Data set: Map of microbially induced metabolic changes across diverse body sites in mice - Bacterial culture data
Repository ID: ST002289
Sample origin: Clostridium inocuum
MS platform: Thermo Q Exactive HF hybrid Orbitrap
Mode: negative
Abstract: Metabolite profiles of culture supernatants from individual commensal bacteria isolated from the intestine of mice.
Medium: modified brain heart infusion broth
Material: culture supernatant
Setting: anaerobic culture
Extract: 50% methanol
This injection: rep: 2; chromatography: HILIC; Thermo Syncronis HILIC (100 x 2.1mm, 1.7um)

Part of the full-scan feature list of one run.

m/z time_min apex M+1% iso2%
273.108 3.52 1.2e4 - -
216.087 3.52 1.2e4 - -
351.079 3.52 1.1e4 - -
160.061 3.53 1.1e5 5 -
89.039 3.53 1.0e5 - -
330.166 3.53 1.9e4 - -
380.712 3.53 1.7e4 - -
412.052 3.53 1.2e4 - -
182.118 3.53 1.1e4 - -
344.006 3.53 1.1e4 - -
59.996 3.54 2.3e4 - -
144.045 3.54 1.4e4 - -
89.009 3.55 7.6e4 - -
89.009 3.55 6.3e4 - -
98.949 3.55 2.7e4 - -
89.031 3.55 2.5e4 - -
89.019 3.55 2.3e4 - -
227.959 3.55 1.1e4 - -
240.134 3.57 5.7e4 14 -
90.028 3.57 2.0e4 - -
215.885 3.57 1.6e4 - -
96.960 3.58 5.5e4 - -
124.954 3.58 3.2e4 - -
89.019 3.58 2.3e4 - -
93.009 3.58 1.4e4 - -
276.111 3.58 1.3e4 - -
89.008 3.59 5.2e4 - -
243.080 3.59 1.4e4 - -
274.118 3.59 1.4e4 - -
244.849 3.59 1.3e4 - -
175.060 3.59 1.2e4 - -
129.019 3.60 7.8e4 - -
229.951 3.60 7.4e4 - -
346.103 3.60 2.1e4 - -
180.878 3.60 1.9e4 - -
395.118 3.60 1.1e4 - -
89.017 3.61 2.0e4 - -
330.075 3.61 1.3e4 - -
272.103 3.62 2.7e4 24 -
89.030 3.62 2.4e4 - -
246.846 3.62 1.4e4 - -
161.045 3.63 1.0e5 7 -
173.045 3.63 2.5e4 - -
245.971 3.63 2.0e4 - -
89.017 3.63 1.9e4 - -
362.134 3.63 1.4e4 - -
155.951 3.64 6.5e4 - -
102.019 3.64 6.2e4 - -
100.926 3.64 4.7e4 - -
93.009 3.64 3.0e4 - -
258.108 3.67 3.3e4 - -
187.006 3.67 2.5e4 - -
373.171 3.67 1.8e4 - -
427.131 3.67 1.3e4 - -
343.022 3.67 1.1e4 - -
174.040 3.68 5.0e4 - -
107.025 3.68 3.8e4 - -
263.124 3.68 3.6e4 12 -
267.059 3.68 3.6e4 - -
284.087 3.68 2.6e4 - -
306.069 3.68 2.5e4 - -
289.103 3.68 2.4e4 - -
422.116 3.68 2.3e4 - -
155.082 3.68 2.2e4 - -
318.108 3.68 2.0e4 - -
221.053 3.68 2.0e4 - -
415.043 3.68 2.0e4 - -
235.048 3.68 1.4e4 - -
285.105 3.68 1.3e4 - -
94.004 3.69 9.0e4 - -
257.030 3.69 1.4e4 - -
311.085 3.70 5.4e4 - -
399.150 3.70 3.1e4 - -
250.950 3.70 2.1e4 - -
298.996 3.70 1.5e4 - -
187.041 3.70 1.3e4 - -
245.092 3.71 9.1e4 12 -
93.009 3.71 4.1e4 - -
245.965 3.71 3.9e4 - -
231.043 3.71 2.1e4 - -
321.108 3.71 2.0e4 - -
263.038 3.71 1.4e4 - -
155.034 3.72 4.7e4 - -
222.810 3.72 3.4e4 - -
89.031 3.72 1.7e4 - -
196.072 3.72 1.2e4 - -
398.101 3.72 1.2e4 - -
89.040 3.73 1.0e5 - -
89.008 3.73 6.2e4 - -
152.022 3.73 1.7e4 - -
306.093 3.74 3.9e4 - -
89.019 3.74 2.1e4 - -
119.036 3.74 2.0e4 - -
89.039 3.75 6.1e4 - -
89.030 3.75 2.1e4 - -
367.149 3.75 1.4e4 - -
116.035 3.77 8.5e4 - -
144.066 3.77 1.9e4 - -
317.124 3.77 1.2e4 - -
123.008 3.78 1.1e4 - -
